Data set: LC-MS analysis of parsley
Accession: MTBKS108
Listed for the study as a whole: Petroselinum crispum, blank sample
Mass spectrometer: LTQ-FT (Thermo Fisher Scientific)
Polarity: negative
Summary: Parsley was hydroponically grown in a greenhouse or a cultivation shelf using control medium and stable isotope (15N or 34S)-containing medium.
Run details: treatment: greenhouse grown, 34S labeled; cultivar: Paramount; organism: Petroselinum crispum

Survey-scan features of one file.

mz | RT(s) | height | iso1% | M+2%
595.167 | 2276 | 2.3e4 | 30 | -
495.209 | 2276 | 1.7e4 | 20 | -
535.240 | 2276 | 1.6e4 | 27 | -
433.208 | 2278 | 3.8e4 | 18 | -
563.235 | 2278 | 3.4e4 | 30 | -
607.264 | 2278 | 3.0e4 | 26 | -
519.173 | 2278 | 2.7e4 | 25 | -
897.397 | 2278 | 2.7e4 | 44 | -
473.167 | 2278 | 1.8e4 | - | -
553.193 | 2278 | 1.8e4 | 23 | -
561.259 | 2280 | 3.0e4 | 22 | -
981.383 | 2280 | 2.3e4 | 45 | -
833.309 | 2282 | 3.0e4 | - | -
593.209 | 2282 | 1.9e4 | 40 | -
435.188 | 2282 | 1.9e4 | - | -
837.340 | 2284 | 8.6e4 | 42 | 12
679.210 | 2284 | 4.8e4 | 24 | -
835.325 | 2284 | 3.8e4 | 40 | -
1027.460 | 2284 | 3.5e4 | 49 | -
725.215 | 2284 | 2.8e4 | 32 | -
385.115 | 2284 | 2.7e4 | 23 | -
885.361 | 2284 | 2.5e4 | 36 | -
793.240 | 2284 | 2.3e4 | - | -
577.215 | 2286 | 5.7e4 | 27 | -
799.210 | 2286 | 3.6e4 | 38 | -
499.123 | 2286 | 2.0e4 | 25 | -
736.704 | 2286 | 1.9e4 | - | -
863.355 | 2286 | 1.8e4 | - | -
804.239 | 2286 | 1.7e4 | 39 | -
1105.040 | 2286 | 1.6e4 | - | -
803.298 | 2288 | 7.2e4 | 38 | 9
1251.459 | 2288 | 5.6e4 | 54 | 21
889.299 | 2288 | 4.0e4 | 34 | -
526.216 | 2288 | 3.0e4 | - | -
1381.280 | 2288 | 2.2e4 | - | -
921.397 | 2288 | 2.1e4 | 33 | -
907.345 | 2290 | 6.3e4 | 45 | -
729.262 | 2290 | 5.2e4 | 28 | -
437.123 | 2290 | 5.2e4 | 15 | 29
464.142 | 2290 | 4.2e4 | 31 | -
